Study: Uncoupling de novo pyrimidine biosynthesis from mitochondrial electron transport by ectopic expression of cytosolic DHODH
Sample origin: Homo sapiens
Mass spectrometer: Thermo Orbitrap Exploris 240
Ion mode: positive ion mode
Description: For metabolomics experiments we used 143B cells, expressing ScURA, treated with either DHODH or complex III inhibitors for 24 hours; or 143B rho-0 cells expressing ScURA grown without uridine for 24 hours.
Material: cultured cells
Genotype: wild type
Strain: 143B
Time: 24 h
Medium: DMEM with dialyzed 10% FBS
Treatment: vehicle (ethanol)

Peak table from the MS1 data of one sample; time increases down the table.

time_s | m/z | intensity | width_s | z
25 | 85.076 | 8.3e5 | 3 | -
25 | 171.149 | 6.7e5 | 26 | -
25 | 98.071 | 3.3e5 | 3 | -
25 | 103.087 | 3.3e5 | 3 | -
35 | 194.085 | 6.6e5 | 14 | -
38 | 128.954 | 3.1e5 | 28 | -
43 | 85.076 | 1.8e5 | 4 | -
43 | 103.087 | 1.1e5 | 4 | -
44 | 190.107 | 6.4e5 | 9 | -
45 | 194.085 | 6.5e5 | 8 | -
54 | 194.085 | 6.8e5 | 6 | -
59 | 445.165 | 9.8e4 | 37 | -
65 | 788.544 | 1.0e5 | 10 | -
65 | 762.528 | 8.1e4 | 8 | -
65 | 709.537 | 7.0e4 | 6 | -
66 | 554.176 | 2.0e5 | 7 | 1
66 | 628.195 | 1.7e5 | 10 | 1
66 | 371.101 | 1.5e5 | 11 | -
66 | 463.131 | 1.3e5 | 10 | 1
66 | 836.544 | 1.0e5 | 10 | -
66 | 544.385 | 9.1e4 | 14 | -
66 | 196.080 | 7.0e4 | 13 | -
67 | 84.510 | 2.2e5 | 4 | -
67 | 568.457 | 1.5e5 | 9 | 1
67 | 702.214 | 1.2e5 | 9 | 3
67 | 812.543 | 1.1e5 | 9 | 1
67 | 480.157 | 9.8e4 | 9 | -
67 | 838.560 | 9.5e4 | 8 | 1
67 | 694.422 | 8.1e4 | 6 | -
67 | 776.233 | 7.7e4 | 8 | 3
67 | 703.214 | 7.2e4 | 9 | -
68 | 703.575 | 9.1e5 | 11 | 1
68 | 452.337 | 6.8e5 | 13 | 1
68 | 618.400 | 4.7e5 | 9 | 1
68 | 674.463 | 4.2e5 | 9 | 1
68 | 790.559 | 3.4e5 | 11 | 1
68 | 750.544 | 2.7e5 | 11 | 1
68 | 834.601 | 1.9e5 | 9 | 1
68 | 438.322 | 1.9e5 | 12 | 1
68 | 705.593 | 1.9e5 | 12 | -
68 | 389.112 | 1.9e5 | 18 | 1
68 | 690.458 | 1.6e5 | 8 | 1
68 | 504.322 | 1.4e5 | 10 | 1
68 | 772.587 | 1.3e5 | 10 | 1
68 | 806.570 | 1.2e5 | 8 | 1
68 | 195.088 | 1.2e5 | 16 | -
68 | 512.395 | 1.1e5 | 9 | -
68 | 435.311 | 1.0e5 | 10 | -
68 | 748.528 | 1.0e5 | 9 | 1
68 | 416.268 | 1.0e5 | 12 | -
68 | 832.585 | 8.8e4 | 11 | 1
68 | 492.324 | 8.1e4 | 7 | -
68 | 790.537 | 7.4e4 | 8 | -
69 | 391.284 | 8.9e5 | 9 | 1
69 | 746.606 | 7.8e5 | 11 | 1
69 | 734.570 | 6.7e5 | 10 | 1
69 | 732.554 | 6.5e5 | 10 | 1
69 | 752.560 | 5.0e5 | 11 | 1
69 | 758.570 | 4.6e5 | 9 | 1
69 | 808.585 | 3.6e5 | 11 | 1
69 | 784.586 | 3.1e5 | 10 | 1
69 | 744.555 | 3.0e5 | 14 | -
69 | 774.602 | 2.7e5 | 10 | 1
69 | 814.633 | 2.7e5 | 10 | 1
69 | 718.575 | 2.4e5 | 10 | 1
69 | 796.622 | 1.9e5 | 10 | 1
69 | 460.294 | 1.8e5 | 13 | -
69 | 766.539 | 1.8e5 | 11 | 1
69 | 778.575 | 1.6e5 | 9 | 1
69 | 680.481 | 1.5e5 | 23 | -
69 | 718.539 | 1.3e5 | 13 | -
69 | 380.337 | 1.3e5 | 16 | -
69 | 538.519 | 1.2e5 | 9 | -
69 | 540.426 | 9.8e4 | 10 | -
69 | 84.621 | 9.5e4 | 8 | -
69 | 305.175 | 9.4e4 | 15 | -
69 | 796.587 | 9.2e4 | 8 | 1
69 | 800.617 | 8.8e4 | 9 | -
69 | 87.400 | 8.7e4 | 9 | -
69 | 731.607 | 7.8e4 | 9 | 1
69 | 706.453 | 7.8e4 | 6 | -
69 | 650.396 | 7.7e4 | 8 | -
69 | 766.575 | 7.5e4 | 7 | -
69 | 777.563 | 7.5e4 | 9 | -
69 | 184.073 | 7.1e4 | 6 | -
69 | 672.409 | 7.0e4 | 6 | 2
70 | 810.601 | 6.5e5 | 10 | 1
70 | 768.554 | 6.3e5 | 13 | 1
70 | 813.685 | 5.1e5 | 12 | 1
70 | 782.569 | 4.6e5 | 11 | 1
70 | 746.571 | 4.4e5 | 11 | 1
70 | 724.528 | 3.9e5 | 11 | 1
70 | 706.539 | 3.2e5 | 12 | 1
70 | 744.590 | 2.4e5 | 10 | 1
70 | 772.622 | 2.1e5 | 10 | 1
70 | 768.589 | 2.0e5 | 10 | 1
70 | 836.617 | 1.9e5 | 11 | 1
70 | 720.591 | 1.9e5 | 10 | 1
70 | 794.607 | 1.8e5 | 11 | 1
70 | 297.083 | 1.6e5 | 17 | -
70 | 484.363 | 1.3e5 | 16 | -
70 | 223.064 | 1.2e5 | 17 | -
70 | 794.570 | 1.1e5 | 13 | 1
70 | 770.607 | 1.0e5 | 8 | 1
70 | 785.653 | 1.0e5 | 8 | -
70 | 816.704 | 9.4e4 | 7 | -
70 | 394.353 | 9.0e4 | 12 | -
70 | 716.435 | 7.1e4 | 6 | -
71 | 466.317 | 3.3e5 | 16 | 1
71 | 774.637 | 2.1e5 | 13 | 1
71 | 787.669 | 1.2e5 | 13 | 1
71 | 369.352 | 1.1e5 | 9 | -
71 | 780.591 | 1.0e5 | 9 | -
71 | 811.668 | 1.0e5 | 9 | 1
71 | 706.595 | 9.3e4 | 12 | -
72 | 400.244 | 3.4e5 | 20 | 1
72 | 365.207 | 1.5e5 | 17 | -
72 | 730.576 | 9.2e4 | 8 | -
72 | 502.374 | 7.7e4 | 10 | -
73 | 456.332 | 3.3e5 | 16 | -
73 | 383.218 | 2.1e5 | 20 | -
73 | 745.558 | 1.7e5 | 13 | -
73 | 411.322 | 1.3e5 | 12 | -
73 | 424.364 | 1.2e5 | 13 | -
73 | 633.419 | 1.2e5 | 11 | -
73 | 648.629 | 1.1e5 | 8 | -
73 | 376.191 | 1.0e5 | 10 | -
73 | 452.301 | 9.9e4 | 12 | -
73 | 370.295 | 9.1e4 | 10 | -
73 | 319.284 | 8.5e4 | 11 | -
73 | 763.603 | 8.1e4 | 6 | -
74 | 486.306 | 1.8e5 | 19 | -
74 | 428.301 | 1.6e5 | 12 | -
74 | 500.322 | 1.1e5 | 11 | -
74 | 468.390 | 9.9e4 | 19 | -
75 | 484.327 | 8.7e5 | 14 | 1
75 | 663.454 | 1.1e5 | 13 | -
75 | 416.243 | 1.0e5 | 9 | -
75 | 417.225 | 8.0e4 | 5 | -
76 | 350.327 | 1.5e5 | 19 | -
76 | 424.270 | 1.3e5 | 13 | -
76 | 442.316 | 1.1e5 | 13 | -
76 | 467.301 | 1.1e5 | 15 | -
76 | 385.306 | 1.1e5 | 12 | -
76 | 333.300 | 8.9e4 | 7 | -
76 | 457.336 | 8.1e4 | 12 | -
77 | 325.201 | 8.4e5 | 17 | 1
77 | 299.185 | 4.3e5 | 10 | -
77 | 395.243 | 3.3e5 | 20 | -
77 | 530.288 | 2.1e5 | 20 | -
77 | 205.086 | 1.9e5 | 20 | -
77 | 340.212 | 1.6e5 | 16 | -
77 | 291.195 | 1.1e5 | 11 | -
78 | 295.190 | 1.2e6 | 16 | 1
78 | 281.175 | 7.1e5 | 13 | 1
78 | 293.175 | 6.6e5 | 16 | -
78 | 309.206 | 6.1e5 | 17 | -
78 | 259.169 | 5.3e5 | 20 | -
78 | 312.217 | 4.5e5 | 12 | -
78 | 328.212 | 4.1e5 | 10 | -
78 | 262.144 | 4.0e5 | 17 | -
78 | 297.243 | 3.4e5 | 12 | -
78 | 165.055 | 3.1e5 | 20 | -
78 | 329.154 | 2.8e5 | 19 | -
78 | 430.203 | 2.6e5 | 16 | -
78 | 373.197 | 2.5e5 | 13 | -
78 | 384.238 | 2.5e5 | 12 | -
78 | 419.241 | 2.4e5 | 11 | -
78 | 299.258 | 2.2e5 | 15 | -
78 | 260.168 | 1.9e5 | 7 | -
78 | 309.170 | 1.7e5 | 11 | -
78 | 236.164 | 1.6e5 | 8 | -
78 | 400.281 | 1.6e5 | 11 | -
78 | 356.279 | 1.5e5 | 14 | -
78 | 299.277 | 1.4e5 | 15 | -
78 | 396.238 | 1.3e5 | 12 | -
78 | 257.150 | 1.2e5 | 14 | -
78 | 526.293 | 1.1e5 | 15 | -
78 | 332.207 | 1.1e5 | 17 | -
78 | 289.274 | 9.2e4 | 11 | -
78 | 267.232 | 8.9e4 | 10 | -
78 | 227.201 | 5.5e5 | 15 | -
78 | 181.159 | 4.4e5 | 11 | -
78 | 203.107 | 3.9e5 | 20 | -
78 | 329.005 | 3.3e5 | 24 | -
78 | 161.096 | 2.8e5 | 20 | -
78 | 311.180 | 2.6e5 | 22 | -
78 | 279.232 | 2.5e5 | 14 | -
78 | 269.248 | 2.2e5 | 20 | -
78 | 271.227 | 1.9e5 | 20 | -
78 | 413.254 | 1.8e5 | 17 | -
78 | 404.264 | 1.8e5 | 11 | -
78 | 327.174 | 1.5e5 | 6 | -
78 | 285.206 | 1.4e5 | 12 | -
78 | 292.176 | 1.3e5 | 16 | -
78 | 468.296 | 1.0e5 | 7 | -
79 | 279.159 | 1.2e6 | 20 | 1
79 | 397.259 | 8.3e5 | 19 | 1
79 | 369.170 | 7.8e5 | 17 | 1
79 | 259.190 | 7.7e5 | 15 | 1
